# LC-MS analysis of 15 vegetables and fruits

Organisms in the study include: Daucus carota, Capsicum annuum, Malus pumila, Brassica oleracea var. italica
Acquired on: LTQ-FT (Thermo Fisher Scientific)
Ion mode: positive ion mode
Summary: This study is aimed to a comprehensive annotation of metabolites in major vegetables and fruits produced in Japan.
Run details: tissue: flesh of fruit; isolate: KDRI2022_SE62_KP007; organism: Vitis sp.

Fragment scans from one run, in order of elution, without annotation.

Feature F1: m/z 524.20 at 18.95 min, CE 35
164.99 132
182.02 999
419.31 31
505.93 37

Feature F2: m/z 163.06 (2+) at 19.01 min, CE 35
84.86 70
88.95 99
96.87 170
106.91 158
114.88 69
116.83 580
120.99 33
126.84 124
134.94 97
144.87 999

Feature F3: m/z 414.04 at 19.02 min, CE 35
293.97 148
324.07 999
395.42 40
396.09 124

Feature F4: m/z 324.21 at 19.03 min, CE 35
212.02 32
268.13 999

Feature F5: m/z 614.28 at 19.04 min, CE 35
314.27 620
415.39 509
421.96 524
455.38 999
470.37 513
477.03 411
478.19 389
484.18 457
522.90 268
531.40 300
567.49 806
578.07 580
596.21 683
597.23 273

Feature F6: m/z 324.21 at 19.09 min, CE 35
212.04 36
268.14 999

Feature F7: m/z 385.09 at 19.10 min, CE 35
258.92 169
264.92 94
276.90 409
295.00 881
306.96 103
325.07 516
336.97 83
348.51 49
349.12 349
366.97 999

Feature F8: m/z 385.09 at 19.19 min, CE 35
258.95 140
265.13 74
276.92 400
294.99 895
307.01 93
324.96 602
336.98 88
348.97 477
366.97 999

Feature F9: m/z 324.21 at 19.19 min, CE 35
268.17 999

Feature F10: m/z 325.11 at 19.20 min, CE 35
144.85 38
145.90 45
162.74 45
163.73 59
254.04 49
259.82 87
268.22 231
269.18 999
270.13 226
272.07 213
280.06 47
289.77 596
298.22 32
307.99 219

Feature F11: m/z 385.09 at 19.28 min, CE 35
259.05 168
264.90 74
276.98 438
295.02 860
307.07 47
324.97 603
336.99 44
349.08 436
367.00 999

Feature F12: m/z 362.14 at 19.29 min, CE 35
135.79 41
165.08 101
182.01 999
191.15 31
272.04 51
281.11 155
315.93 33
326.94 57
344.08 124
356.01 30

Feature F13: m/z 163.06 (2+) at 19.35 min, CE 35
84.88 81
88.84 45
96.91 174
102.84 72
106.91 157
114.84 68
116.93 547
121.02 39
126.83 162
134.94 114
144.90 999

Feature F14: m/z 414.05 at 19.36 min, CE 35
294.04 98
324.07 999
395.93 119

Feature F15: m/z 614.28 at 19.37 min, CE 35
342.41 436
355.17 400
361.81 599
371.55 328
432.90 521
434.11 657
466.17 924
504.42 172
515.90 435
517.03 827
525.41 134
535.32 231
546.90 999
568.31 619

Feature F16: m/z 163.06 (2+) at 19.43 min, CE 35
84.88 80
88.94 36
96.82 164
98.90 45
106.93 146
114.89 74
116.90 476
126.93 147
134.95 130
144.91 999

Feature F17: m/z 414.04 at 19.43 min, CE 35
294.06 178
323.96 999
377.93 36
395.97 130

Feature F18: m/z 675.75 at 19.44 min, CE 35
424.57 999
494.10 487
512.64 644
523.95 522
560.24 210
560.97 821
567.24 934

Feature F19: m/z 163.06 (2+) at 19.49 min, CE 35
84.88 78
88.89 38
96.93 191
102.71 51
106.93 143
114.84 56
116.96 484
126.91 153
134.91 95
144.81 999

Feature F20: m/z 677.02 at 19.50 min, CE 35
495.18 310
496.07 497
558.79 119
578.97 407
612.91 999
616.96 528
633.58 411

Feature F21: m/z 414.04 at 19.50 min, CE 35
294.06 152
324.07 999
395.44 39
396.08 93

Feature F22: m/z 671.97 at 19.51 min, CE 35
328.23 220
369.75 611
391.27 482
473.63 234
481.28 362
482.38 754
497.65 999
520.04 169
523.20 800
556.71 223
606.12 191
617.25 565
628.82 259
653.43 216

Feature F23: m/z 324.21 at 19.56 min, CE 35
212.13 34
268.15 999

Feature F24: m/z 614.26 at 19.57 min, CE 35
272.15 407
285.23 143
305.19 400
312.71 70
361.90 111
430.89 322
451.77 999
479.38 496
485.07 100
487.26 83
509.17 110
568.99 581
595.59 730

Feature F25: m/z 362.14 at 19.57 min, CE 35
136.05 32
164.97 52
175.13 111
182.04 999
271.94 70
281.29 65
290.03 51
326.88 33
344.13 84
353.02 39

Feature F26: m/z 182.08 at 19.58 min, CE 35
135.96 237
164.93 999

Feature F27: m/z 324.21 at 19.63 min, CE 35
268.14 999

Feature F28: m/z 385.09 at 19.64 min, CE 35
259.00 136
264.99 68
276.94 481
294.90 869
300.94 33
306.97 50
325.01 554
330.89 54
336.87 44
349.05 349
367.11 999

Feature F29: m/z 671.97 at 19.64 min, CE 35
219.36 283
307.15 272
363.08 339
481.44 999
482.25 346
538.07 168
556.27 263
574.07 311
584.15 116
618.08 550
649.47 604
654.26 282

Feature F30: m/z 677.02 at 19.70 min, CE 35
276.93 149
333.12 81
495.23 137
496.81 999
515.25 114
557.01 319
578.79 696
586.85 326
633.06 538
658.37 220
